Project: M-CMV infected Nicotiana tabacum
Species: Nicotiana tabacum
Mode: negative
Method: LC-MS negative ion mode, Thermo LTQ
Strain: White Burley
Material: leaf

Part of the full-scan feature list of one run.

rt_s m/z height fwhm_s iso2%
281 357.5 1.9e3 3 -
281 563.3 1.4e3 3 -
281 577.4 9.3e2 2 -
281 258.7 8.8e2 7 -
281 385.1 7.8e2 5 -
281 174.2 5.2e3 2 -
281 555.4 4.5e3 2 -
281 747.5 4.1e3 2 -
281 307.2 1.3e3 3 -
281 749.5 9.5e2 2 -
281 769.4 7.7e2 4 -
281 727.3 7.5e2 5 -
282 808.0 1.5e3 2 -
282 559.3 1.5e3 4 -
282 700.2 1.3e3 3 -
282 364.9 8.7e2 12 -
282 368.4 8.6e2 5 -
282 440.2 8.4e2 3 -
282 475.2 8.1e2 10 -
282 463.2 1.9e3 2 -
282 483.3 1.4e3 5 -
282 217.2 1.2e3 4 -
282 580.9 9.1e2 6 -
282 681.4 7.7e2 7 -
282 459.3 7.6e2 5 -
283 239.1 2.0e3 4 -
283 597.7 8.1e2 9 -
283 336.8 8.1e2 5 -
283 499.3 2.4e3 5 -
283 209.1 2.4e3 6 -
283 266.6 1.4e3 5 -
283 501.4 1.4e3 8 -
283 565.5 1.2e3 8 -
283 753.2 1.2e3 4 -
283 679.0 8.4e2 10 -
283 546.6 8.2e2 7 -
283 630.6 7.5e2 12 -
284 250.8 3.8e3 38 -
284 144.2 3.4e3 9 -
284 683.5 2.2e3 5 -
284 652.4 1.7e3 2 -
284 597.3 1.5e3 5 -
284 600.5 1.4e3 2 -
284 591.3 1.2e3 4 -
284 263.0 8.8e2 8 -
284 321.2 8.6e2 2 -
284 705.5 7.4e2 7 -
284 395.2 3.5e3 2 25
284 478.5 7.5e2 7 -
285 714.3 1.6e3 4 -
285 188.1 1.4e3 4 -
285 313.0 1.2e3 5 -
285 737.4 1.2e3 9 -
285 370.9 1.2e3 5 -
285 418.9 1.0e3 4 -
285 491.3 9.4e2 5 -
285 804.8 7.6e2 5 -
285 523.4 2.4e3 3 -
286 270.3 2.1e3 2 -
286 223.1 1.7e3 3 -
286 606.8 1.1e3 5 -
286 261.1 1.1e3 22 -
286 679.7 8.2e2 3 -
286 329.2 4.2e3 3 -
286 586.2 2.9e3 3 -
286 602.8 1.8e3 2 -
286 522.4 1.7e3 6 -
286 611.2 1.1e3 5 -
287 569.1 4.2e3 2 19
287 568.5 2.1e3 3 -
287 398.8 1.9e3 3 -
287 582.5 1.4e3 4 -
287 376.4 1.4e3 3 -
287 785.0 1.1e3 3 -
287 301.1 1.1e3 4 -
287 480.1 9.9e2 5 -
287 848.4 9.8e2 6 -
287 417.1 7.9e2 6 -
287 550.5 7.7e2 6 -
287 391.1 7.4e2 4 -
287 658.2 7.4e2 4 -
287 395.4 4.0e3 2 -
287 609.1 2.9e3 2 -
287 328.4 1.8e3 5 -
287 479.3 1.1e3 9 -
287 665.6 9.1e2 11 -
287 389.1 8.9e2 5 -
287 696.3 7.9e2 3 -
288 327.3 3.0e3 2 -
288 709.4 2.2e3 2 -
288 86.3 2.0e3 7 -
288 836.7 1.0e3 3 -
288 561.6 9.4e2 6 -
288 354.4 8.3e2 5 -
288 482.8 2.6e3 3 -
288 399.2 1.9e3 6 -
288 717.4 1.1e3 3 -
288 526.4 1.0e3 2 -
288 315.1 9.0e2 16 -
288 240.2 8.2e2 5 -
288 695.5 8.0e2 5 -
288 562.3 7.4e2 4 -
288 835.6 7.3e2 3 -
289 673.4 4.0e3 4 21
289 844.0 3.0e3 4 -
289 264.4 1.7e3 11 -
289 160.2 1.7e3 13 -
289 689.3 1.2e3 7 -
289 672.5 1.2e3 11 -
289 738.6 8.7e2 6 -
289 388.4 1.2e3 2 -
290 791.1 9.9e2 3 -
290 272.2 8.0e2 12 -
290 890.5 4.7e3 3 -
290 144.2 3.3e3 3 -
290 343.3 1.9e3 4 -
290 272.6 1.8e3 6 -
290 456.4 1.7e3 2 -
290 559.4 1.3e3 2 -
290 393.1 1.2e3 4 -
290 372.3 1.0e3 5 -
290 469.0 9.9e2 8 -
290 267.2 9.2e2 3 -
290 258.7 8.7e2 2 -
290 384.5 8.6e2 7 -
290 688.8 8.4e2 3 -
290 484.6 8.1e2 5 -
290 694.6 7.8e2 9 -
291 311.2 5.3e3 2 -
291 334.9 1.8e3 6 -
291 383.3 1.2e3 2 -
291 671.6 9.8e2 9 -
291 812.4 8.7e2 4 -
291 540.4 7.8e2 2 -
291 720.5 7.4e2 10 -
291 499.4 3.2e3 2 -
291 503.5 3.1e3 5 -
291 681.1 1.8e3 8 -
291 468.7 1.3e3 3 -
291 415.0 1.2e3 6 -
291 539.4 1.1e3 4 -
291 811.6 9.5e2 6 -
291 387.2 9.0e2 5 -
291 369.2 7.7e2 5 -
292 381.2 3.8e3 2 -
292 614.5 1.2e3 6 -
292 418.8 1.2e3 8 -
292 637.1 1.0e3 2 -
292 708.2 9.1e2 5 -
292 648.7 8.3e2 5 -
292 342.4 8.3e2 5 -
292 111.1 2.4e3 5 -
292 518.8 1.5e3 5 -
292 687.3 1.0e3 8 -
292 618.0 7.6e2 6 -
293 521.4 5.1e3 4 -
293 520.7 1.8e3 11 -
293 291.1 1.3e3 2 -
293 550.8 1.1e3 4 -
293 230.1 1.0e3 43 -
293 413.3 9.1e2 8 -
293 505.3 4.0e3 2 -
293 287.2 2.8e3 2 -
293 619.3 2.6e3 2 -
293 789.3 2.2e3 2 -
293 544.6 1.4e3 8 -
293 551.2 1.2e3 9 -
293 666.7 9.8e2 7 -
293 612.3 7.3e2 5 -
294 425.0 3.1e3 3 -
294 328.4 2.0e3 2 -
294 433.3 1.6e3 3 -
294 445.5 9.9e2 2 -
294 859.1 8.5e2 8 -
294 427.1 8.2e2 10 -
294 721.5 8.0e2 7 -
294 459.1 7.7e2 3 -
294 228.9 5.1e3 66 -
294 719.3 1.4e3 3 -
294 330.7 1.3e3 7 -
294 422.9 1.3e3 4 -
295 325.3 5.9e3 2 -
295 382.2 2.2e3 2 -
295 673.5 1.6e3 3 -
295 791.7 1.1e3 9 -
295 355.1 1.0e3 7 -
295 733.3 9.6e2 9 -
295 564.6 7.7e2 2 -
295 607.2 4.2e3 2 -
295 381.2 3.5e3 2 -
295 545.4 3.4e3 3 27
295 696.9 2.0e3 2 -
295 463.0 1.8e3 3 -
295 380.2 1.7e3 3 -
295 665.4 1.5e3 4 -
295 502.6 1.4e3 3 -
295 439.5 1.4e3 2 -
295 698.4 1.2e3 5 -
295 419.3 1.1e3 7 -
295 491.3 1.1e3 12 -
295 703.2 1.0e3 4 -
295 495.1 8.5e2 2 -
295 773.2 8.0e2 8 -
296 201.2 2.4e3 2 -
296 282.7 2.1e3 6 -
296 759.4 1.9e3 2 -
296 357.4 1.5e3 6 -
296 713.2 1.2e3 16 -
296 647.5 1.1e3 13 -
296 727.2 9.7e2 3 -
296 805.4 9.6e2 5 -
296 586.6 8.1e2 10 -
296 753.2 7.4e2 5 -
296 645.4 2.2e3 8 -
296 392.7 1.4e3 3 -
296 403.1 1.0e3 6 -
296 687.7 9.4e2 8 -
296 585.5 7.8e2 15 -
297 307.2 4.6e3 2 -
297 801.4 3.7e3 1 25
297 88.1 3.2e3 55 -
297 435.4 2.7e3 3 -
297 519.0 2.6e3 4 -
297 321.1 2.6e3 2 -
297 356.7 2.0e3 6 -
297 126.1 1.7e3 33 -
297 436.5 1.3e3 3 -
297 361.2 1.0e3 5 -
297 731.2 9.5e2 9 -
297 712.4 9.1e2 4 -
297 606.6 7.8e2 8 -
297 363.1 7.7e2 9 -
297 859.6 7.7e2 3 -
297 577.5 7.4e2 4 -
297 714.5 1.1e3 5 -
297 492.6 1.1e3 2 -
297 638.7 8.9e2 4 -
298 715.2 5.4e3 2 -
298 395.2 2.7e3 2 -
298 669.6 1.3e3 8 -
298 411.3 1.3e3 5 -
298 690.7 1.1e3 6 -
298 354.4 1.0e3 5 -
298 461.4 9.1e2 3 -
298 686.8 8.7e2 4 -
298 404.5 7.9e2 2 -
298 569.3 4.2e3 2 -
298 211.1 2.8e3 4 -
298 866.9 2.4e3 4 -
298 519.3 2.0e3 6 -
298 568.4 1.9e3 3 -
298 287.4 1.8e3 2 -
298 238.3 1.2e3 5 -
298 581.5 1.1e3 4 -
298 587.2 9.2e2 9 -
298 813.5 8.5e2 9 -
298 623.6 7.7e2 6 -
299 254.5 3.2e3 16 -
299 877.2 1.9e3 5 -
299 481.3 1.7e3 6 -
299 524.4 1.3e3 4 -
299 348.6 8.3e2 22 -
299 493.4 7.7e2 4 -
299 850.4 1.5e3 2 -
299 335.3 1.4e3 6 -
299 515.4 2.3e3 2 -
299 595.5 1.3e3 3 -
299 706.4 9.4e2 6 -
299 741.5 8.6e2 12 -
299 648.5 7.8e2 8 -
300 312.4 4.9e3 6 -
300 307.3 4.1e3 2 -
300 557.4 2.2e3 2 -
300 630.6 2.1e3 2 -
300 236.2 1.6e3 2 -
300 721.5 1.6e3 4 -
300 548.6 1.4e3 8 -
300 375.1 1.4e3 9 -
300 412.2 1.3e3 4 -
300 579.4 1.3e3 6 -
300 582.5 1.2e3 3 -
300 581.2 1.2e3 4 -
300 497.2 1.1e3 3 -
300 567.2 1.1e3 12 -
300 202.1 9.8e2 7 -
300 559.5 9.5e2 8 -
300 884.4 9.5e2 6 -
300 814.8 8.9e2 10 -
300 565.3 8.4e2 7 -
300 806.3 8.3e2 3 -
300 323.3 5.5e3 2 -
300 699.2 5.4e3 3 -
300 627.6 2.2e3 3 -
300 613.3 1.7e3 2 -
300 350.7 1.2e3 10 -
300 818.8 1.0e3 5 -
300 620.6 9.4e2 7 -
300 857.3 8.8e2 5 -
300 602.6 8.7e2 7 -
301 321.2 2.8e3 2 -
301 373.0 1.6e3 7 -
301 643.4 1.6e3 7 -
301 583.5 1.2e3 8 -
301 588.5 1.1e3 12 -
301 550.8 1.1e3 7 -
301 930.8 1.0e3 2 -
301 541.4 9.9e2 8 -
301 441.5 8.8e2 5 -
301 401.1 2.6e3 7 -
301 715.0 1.4e3 5 -
301 954.0 1.2e3 2 -
301 716.9 1.0e3 4 -
301 632.7 9.2e2 9 -
302 664.7 2.6e3 4 -
302 364.9 2.5e3 3 -
302 527.5 1.8e3 5 -
302 587.4 8.2e2 5 -
302 665.1 3.4e3 3 -
302 445.3 2.9e3 2 -
302 235.1 2.4e3 3 -
302 386.4 1.8e3 8 -
302 379.2 1.7e3 5 -
302 820.5 1.4e3 8 -
302 372.3 1.3e3 8 -
302 421.1 1.2e3 2 -
302 808.5 9.1e2 12 -
302 584.5 8.8e2 14 -
302 296.5 7.9e2 6 -
302 702.8 7.8e2 3 -
303 385.0 4.8e3 2 -
303 707.3 4.5e3 2 -
303 221.2 4.3e3 2 -
303 627.4 2.8e3 7 -
303 491.3 1.8e3 3 -
303 273.0 1.7e3 6 -
303 649.5 1.6e3 3 -
303 469.5 1.3e3 3 -
303 671.3 1.2e3 14 -
303 553.3 1.1e3 14 -
303 655.2 1.1e3 2 -
303 461.4 1.0e3 13 -
303 240.1 8.4e2 9 -
303 745.3 8.4e2 9 -
303 629.5 3.7e3 4 -
303 413.0 3.6e3 2 -
303 307.3 3.0e3 2 -
303 603.4 1.2e3 3 -
303 573.4 1.1e3 4 -
303 656.3 1.0e3 4 -
303 821.2 1.0e3 8 -
303 737.5 8.9e2 2 -
303 884.0 8.7e2 3 -
303 604.6 8.4e2 3 -
303 416.4 7.9e2 5 -
304 485.4 2.7e3 2 25
304 663.4 1.7e3 4 -
304 499.3 1.0e3 6 -
304 370.8 9.9e2 4 -
304 885.6 8.8e2 8 -
304 799.2 7.8e2 4 -
304 410.9 7.6e2 4 -
304 523.3 5.8e3 2 -
304 393.1 1.2e3 4 -
304 816.4 9.0e2 4 -
304 591.2 8.2e2 11 -
304 363.2 8.0e2 6 -
305 280.3 3.4e3 4 -
305 96.2 2.0e3 11 -
305 930.2 1.3e3 5 -
305 418.5 1.2e3 9 -
305 795.0 9.0e2 7 -
305 589.5 7.8e2 7 -
305 425.4 7.4e2 2 -
305 482.3 1.2e3 5 -
306 257.3 3.4e3 2 -
306 689.4 2.7e3 2 -
306 651.6 2.4e3 7 27
306 433.4 1.5e3 2 -
306 695.4 1.4e3 3 -
306 668.5 8.0e2 5 -
306 282.5 3.0e3 3 -
306 349.2 1.1e3 6 -
306 434.6 9.4e2 11 -
306 779.1 7.8e2 3 -
307 396.7 3.2e3 4 -
307 626.6 1.1e3 7 -
307 807.3 1.0e3 7 -
307 931.4 9.7e2 3 -
307 140.1 9.7e2 32 -
307 308.3 9.1e2 4 -
307 208.2 9.0e2 14 -
307 321.2 5.3e3 2 -
307 645.6 4.6e3 3 -
307 364.7 3.2e3 3 -
307 467.3 1.4e3 7 -
307 350.5 9.3e2 4 -
308 929.8 2.5e3 7 -
308 501.2 2.3e3 3 -
308 551.4 1.7e3 6 -
308 832.4 1.4e3 2 -
